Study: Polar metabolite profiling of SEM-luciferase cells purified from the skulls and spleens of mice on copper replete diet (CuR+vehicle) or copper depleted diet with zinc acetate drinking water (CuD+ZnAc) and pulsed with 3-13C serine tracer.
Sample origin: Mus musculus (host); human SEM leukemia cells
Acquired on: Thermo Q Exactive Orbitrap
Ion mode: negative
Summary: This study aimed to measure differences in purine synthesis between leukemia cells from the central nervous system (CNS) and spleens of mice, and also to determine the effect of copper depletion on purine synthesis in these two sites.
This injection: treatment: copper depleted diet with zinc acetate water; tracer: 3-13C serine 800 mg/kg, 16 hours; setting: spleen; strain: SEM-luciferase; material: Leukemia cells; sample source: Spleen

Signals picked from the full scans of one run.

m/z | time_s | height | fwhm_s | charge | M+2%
368.318 | 93 | 1.8e5 | 32 | - | -
328.185 | 93 | 1.6e5 | 46 | - | -
311.224 | 93 | 1.3e5 | 32 | - | -
270.216 | 93 | 1.2e5 | 47 | - | -
325.201 | 93 | 1.2e5 | 36 | - | -
325.205 | 93 | 1.2e5 | 51 | - | -
241.181 | 93 | 1.1e5 | 54 | - | -
409.168 | 93 | 1.0e5 | 87 | - | -
270.208 | 93 | 9.3e4 | 62 | - | -
297.171 | 93 | 9.3e4 | 78 | - | -
146.926 | 93 | 8.8e4 | 21 | - | -
334.313 | 93 | 8.4e4 | 37 | - | -
226.109 | 93 | 7.3e4 | 30 | - | -
241.109 | 93 | 7.2e4 | 39 | - | -
215.166 | 93 | 7.1e4 | 6 | - | -
320.896 | 93 | 7.0e4 | 12 | - | -
163.113 | 93 | 6.1e4 | 7 | - | -
82.041 | 94 | 9.7e4 | 64 | - | -
333.020 | 94 | 7.0e4 | 11 | - | -
236.005 | 94 | 6.9e4 | 7 | - | -
366.988 | 95 | 1.3e5 | 76 | - | -
92.026 | 98 | 9.2e4 | 14 | - | -
111.057 | 98 | 8.6e4 | 53 | - | -
163.041 | 98 | 7.0e4 | 11 | - | -
295.886 | 99 | 1.7e5 | 77 | - | -
72.993 | 100 | 1.7e5 | 54 | - | -
832.518 | 100 | 1.2e5 | 5 | - | -
810.534 | 101 | 1.1e6 | 15 | - | -
786.535 | 101 | 1.0e6 | 17 | - | -
788.550 | 101 | 7.2e5 | 22 | - | -
883.540 | 101 | 4.2e5 | 13 | 1 | -
717.303 | 101 | 3.3e5 | 6 | - | -
465.306 | 101 | 2.1e5 | 6 | - | -
760.519 | 101 | 2.1e5 | 5 | - | -
126.905 | 101 | 1.1e5 | 6 | - | -
885.556 | 102 | 3.0e6 | 15 | 1 | 20
484.307 | 102 | 1.2e6 | 12 | - | -
298.157 | 102 | 1.1e6 | 37 | - | -
473.284 | 102 | 6.5e5 | 10 | - | -
313.176 | 102 | 4.5e5 | 6 | - | -
534.303 | 102 | 4.2e5 | 9 | - | -
114.936 | 102 | 2.9e5 | 13 | - | -
266.152 | 102 | 2.7e5 | 3 | - | -
157.087 | 102 | 2.5e5 | 60 | - | -
198.151 | 102 | 1.8e5 | 6 | - | -
626.274 | 103 | 6.8e5 | 16 | - | -
332.175 | 103 | 6.2e5 | 18 | 2 | -
747.522 | 103 | 5.3e5 | 10 | - | -
323.170 | 103 | 4.8e5 | 20 | - | -
327.191 | 103 | 4.1e5 | 57 | - | -
859.540 | 103 | 4.1e5 | 9 | - | -
834.533 | 103 | 4.0e5 | 8 | - | -
98.967 | 103 | 3.4e5 | 13 | - | -
269.249 | 104 | 1.2e6 | 20 | - | -
337.014 | 104 | 9.0e5 | 14 | - | -
742.543 | 104 | 7.4e5 | 28 | - | -
279.234 | 104 | 7.0e5 | 18 | - | -
751.554 | 104 | 6.0e5 | 16 | - | -
861.556 | 104 | 5.8e5 | 17 | 1 | -
318.981 | 104 | 5.6e5 | 7 | - | -
749.537 | 104 | 4.9e5 | 12 | - | -
434.310 | 104 | 4.8e5 | 10 | - | -
281.249 | 106 | 3.1e6 | 15 | 1 | -
265.148 | 106 | 2.3e6 | 21 | - | -
416.948 | 106 | 2.2e6 | 24 | 1 | -
766.545 | 106 | 1.3e6 | 23 | 1 | -
327.181 | 106 | 1.2e6 | 43 | - | -
447.135 | 106 | 1.1e6 | 21 | - | -
334.002 | 106 | 1.0e6 | 20 | - | -
538.155 | 106 | 9.9e5 | 20 | - | -
348.038 | 106 | 9.7e5 | 21 | - | -
268.984 | 106 | 9.1e5 | 7 | - | -
844.576 | 106 | 8.1e5 | 29 | - | -
168.966 | 106 | 7.6e5 | 27 | - | -
870.592 | 106 | 7.4e5 | 22 | - | -
94.113 | 106 | 6.7e5 | 10 | - | -
241.073 | 106 | 6.5e5 | 28 | - | -
305.019 | 106 | 6.2e5 | 20 | - | -
311.297 | 106 | 6.1e5 | 7 | - | -
811.538 | 106 | 5.4e5 | 18 | - | -
303.234 | 106 | 5.0e5 | 21 | - | -
325.168 | 106 | 5.0e5 | 10 | - | -
615.027 | 106 | 4.8e5 | 29 | - | -
421.228 | 106 | 4.3e5 | 20 | - | -
835.537 | 106 | 4.2e5 | 16 | - | -
341.207 | 106 | 4.0e5 | 7 | - | -
571.167 | 106 | 4.0e5 | 8 | - | -
317.144 | 106 | 3.6e5 | 7 | - | -
312.974 | 106 | 3.6e5 | 7 | - | -
773.539 | 106 | 3.5e5 | 14 | - | -
869.991 | 106 | 3.3e5 | 15 | - | -
94.225 | 106 | 3.2e5 | 7 | - | -
278.984 | 106 | 2.9e5 | 9 | - | -
275.980 | 107 | 2.6e6 | 24 | - | -
391.025 | 107 | 2.4e6 | 21 | 1 | -
820.576 | 107 | 9.7e5 | 32 | 1 | -
456.964 | 107 | 8.8e5 | 8 | - | -
341.061 | 107 | 8.8e5 | 8 | - | -
105.751 | 107 | 8.7e5 | 24 | - | -
369.981 | 107 | 8.3e5 | 7 | - | -
